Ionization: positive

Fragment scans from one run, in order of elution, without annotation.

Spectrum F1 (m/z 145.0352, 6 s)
56.965 = 36
62.929 = 33
71.049 = 23
84.960 = 1000
85.963 = 22
97.008 = 25
98.097 = 21
99.044 = 106
102.970 = 249
103.956 = 27
120.981 = 117
121.966 = 224
122.019 = 362
127.039 = 23

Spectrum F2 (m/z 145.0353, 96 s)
56.965 = 35
84.960 = 1000
85.963 = 24
97.008 = 27
98.060 = 21
99.044 = 76
102.970 = 242
120.981 = 127
121.966 = 49
122.019 = 375

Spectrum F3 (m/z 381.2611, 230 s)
72.081 = 21
74.072 = 21
84.081 = 52
105.070 = 17
107.086 = 19
109.065 = 16
123.117 = 18
228.048 = 29
245.118 = 24
273.112 = 19
273.148 = 26
301.145 = 34
347.146 = 25
381.263 = 1000

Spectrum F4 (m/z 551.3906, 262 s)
53.054 = 50
84.081 = 68
205.915 = 71
381.316 = 98
399.322 = 89
453.297 = 90
470.184 = 83
551.396 = 1000

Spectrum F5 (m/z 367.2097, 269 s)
63.079 = 15
69.070 = 25
74.071 = 30
84.090 = 18
95.086 = 26
110.909 = 17
147.117 = 19
177.991 = 21
331.216 = 20
367.209 = 1000

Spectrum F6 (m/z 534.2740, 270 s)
84.960 = 20
393.211 = 24
411.221 = 151
429.231 = 248
430.234 = 22
447.242 = 728
448.242 = 77
465.253 = 1000
466.256 = 140
483.264 = 53
488.267 = 43
493.249 = 63
511.259 = 170

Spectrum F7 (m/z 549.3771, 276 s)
73.064 = 22
81.070 = 28
86.097 = 28
104.107 = 26
109.102 = 29
215.135 = 23
238.117 = 24
253.197 = 25
397.314 = 30
415.321 = 30
416.330 = 24
445.205 = 31
506.457 = 24
549.378 = 1000

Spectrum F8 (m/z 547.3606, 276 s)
74.097 = 31
76.036 = 31
81.070 = 38
138.860 = 32
140.068 = 700
225.110 = 33
265.061 = 38
300.007 = 35
397.312 = 80
415.321 = 76
456.238 = 35
547.364 = 1000

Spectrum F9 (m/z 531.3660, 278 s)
52.041 = 43
131.036 = 55
463.237 = 136
531.372 = 1000

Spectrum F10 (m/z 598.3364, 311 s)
146.060 = 58
162.055 = 1000
163.059 = 42
180.102 = 107
190.050 = 411
208.061 = 827
209.064 = 44
355.263 = 21
464.283 = 55

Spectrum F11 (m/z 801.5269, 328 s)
411.251 = 1000
412.254 = 323
413.266 = 862
414.270 = 83

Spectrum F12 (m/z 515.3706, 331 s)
75.953 = 22
124.039 = 46
146.149 = 24
195.099 = 123
202.886 = 24
304.726 = 23
347.256 = 49
353.330 = 29
429.233 = 103
447.244 = 202
465.251 = 127
515.368 = 1000

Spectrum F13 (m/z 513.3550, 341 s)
124.040 = 123
129.901 = 29
157.120 = 33
220.039 = 35
290.177 = 30
345.242 = 69
361.236 = 66
513.360 = 1000

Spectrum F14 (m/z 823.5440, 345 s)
56.901 = 62
168.800 = 64
315.670 = 72
343.145 = 70
413.235 = 505
430.236 = 135
431.253 = 1000
432.257 = 92
447.240 = 77
448.245 = 150
449.255 = 866
450.267 = 101
737.330 = 70

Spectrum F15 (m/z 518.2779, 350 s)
67.038 = 44
84.077 = 43
98.051 = 44
104.107 = 186
114.072 = 52
147.119 = 46
184.074 = 98
365.267 = 74
413.237 = 287
431.248 = 522
449.258 = 1000
467.267 = 101

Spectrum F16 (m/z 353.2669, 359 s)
80.948 = 58
90.977 = 43
103.075 = 158
109.101 = 40
353.267 = 1000

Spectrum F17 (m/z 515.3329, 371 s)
126.021 = 337
196.854 = 260
379.179 = 1000

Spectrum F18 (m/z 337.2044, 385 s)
172.802 = 29
319.194 = 142
337.205 = 1000

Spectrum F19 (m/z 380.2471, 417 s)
50.943 = 56
52.027 = 58
70.065 = 83
90.977 = 97
123.044 = 136
130.833 = 66
177.963 = 70
244.134 = 823
280.268 = 82
321.209 = 612
339.221 = 1000
357.230 = 482

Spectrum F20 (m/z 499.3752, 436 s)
90.977 = 227
158.964 = 128
226.952 = 122
441.335 = 34
499.376 = 1000

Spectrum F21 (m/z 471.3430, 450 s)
90.977 = 33
213.091 = 15
264.838 = 14
298.046 = 15
321.276 = 226
322.281 = 68
323.194 = 16
328.227 = 20
344.184 = 23
384.715 = 15
410.350 = 15
428.706 = 16
456.273 = 107
471.344 = 1000

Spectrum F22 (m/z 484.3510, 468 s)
82.882 = 57
321.276 = 593
349.213 = 94
484.350 = 1000

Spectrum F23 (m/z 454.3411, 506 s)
90.977 = 61
172.049 = 131
175.137 = 37
182.895 = 65
197.938 = 42
236.750 = 42
281.296 = 47
312.685 = 47
454.342 = 1000
